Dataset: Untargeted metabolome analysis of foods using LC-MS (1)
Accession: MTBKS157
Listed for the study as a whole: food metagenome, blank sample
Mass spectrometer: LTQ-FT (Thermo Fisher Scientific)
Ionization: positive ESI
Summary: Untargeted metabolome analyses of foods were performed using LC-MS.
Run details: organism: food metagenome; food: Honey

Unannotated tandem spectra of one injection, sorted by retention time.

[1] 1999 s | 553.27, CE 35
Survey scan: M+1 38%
**strong [above 25% of base peak]** 205.1273, 535.2368, 391.2504, 188.2144
**weak [below 25%]** 463.0417, 508.3288, 469.2020, 471.8845, 531.2404, 537.4902

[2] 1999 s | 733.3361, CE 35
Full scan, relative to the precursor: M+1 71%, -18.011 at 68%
**strong [above 25% of base peak]** 715.2712, 492.9918, 571.4415, 554.5228, 366.9858, 511.0269, 283.0163, 213.0513, 710.0198
**weak [below 25%]** 706.4443

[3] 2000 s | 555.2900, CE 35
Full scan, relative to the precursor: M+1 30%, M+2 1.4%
**strong [above 25% of base peak]** 205.0459, 206.0552, 538.1824, 188.0443
**weak [below 25%]** 188.9604, 437.7233, 346.2224, 443.1636, 400.1695, 316.2609

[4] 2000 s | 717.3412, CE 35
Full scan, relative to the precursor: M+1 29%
**strong [above 25% of base peak]** 699.3091, 324.9177, 205.1470, 537.1539, 680.9522
**weak [below 25%]** 663.4501, 645.0145, 513.2844, 494.5469, 704.7725

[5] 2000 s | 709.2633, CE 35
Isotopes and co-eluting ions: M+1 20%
**strong [above 25% of base peak]** 205.0664, 547.1729, 690.5818, 676.7023, 694.4413, 528.8818, 691.3791, 679.3756
**weak [below 25%]** 517.1939, 504.9548

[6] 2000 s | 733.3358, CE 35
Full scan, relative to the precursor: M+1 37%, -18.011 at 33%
**strong [above 25% of base peak]** 715.3400, 493.2545, 349.1141, 697.1769, 313.0703, 529.2259, 511.0385, 366.9931, 553.3558, 671.5162

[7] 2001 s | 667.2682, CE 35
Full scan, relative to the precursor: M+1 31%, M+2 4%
**strong [above 25% of base peak]** 650.2817, 655.9572, 644.1928
**weak [below 25%]** 205.0491, 206.0457, 626.3916, 632.4681, 597.5933, 649.2423, 189.1200

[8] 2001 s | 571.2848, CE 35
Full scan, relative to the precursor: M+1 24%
**strong [above 25% of base peak]** 205.0015, 187.9791
**weak [below 25%]** 348.9263, 331.0452, 366.9231, 553.2376

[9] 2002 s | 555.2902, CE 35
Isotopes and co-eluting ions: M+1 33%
**strong [above 25% of base peak]** 205.0864, 206.1203, 538.4640, 188.0962
**weak [below 25%]** 537.8325, 394.1024, 189.0995, 395.4227, 539.4085, 532.7169

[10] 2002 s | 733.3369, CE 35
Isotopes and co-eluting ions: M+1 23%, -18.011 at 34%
**strong [above 25% of base peak]** 715.2347, 366.9803, 695.4352, 721.3589, 510.9907, 312.7761, 651.0405, 535.3289, 493.3198, 487.5499

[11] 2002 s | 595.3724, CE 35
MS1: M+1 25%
**strong [above 25% of base peak]** 577.3094, 568.0000, 581.0345, 559.4455
**weak [below 25%]** 415.2723, 205.0867, 586.3183, 578.1612, 434.3279, 541.8019

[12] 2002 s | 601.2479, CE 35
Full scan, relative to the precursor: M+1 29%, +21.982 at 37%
**strong [above 25% of base peak]** 589.4947, 582.4993, 592.0920, 583.2371, 495.4361, 481.3992, 565.3795, 361.4034, 502.9255, 510.6141
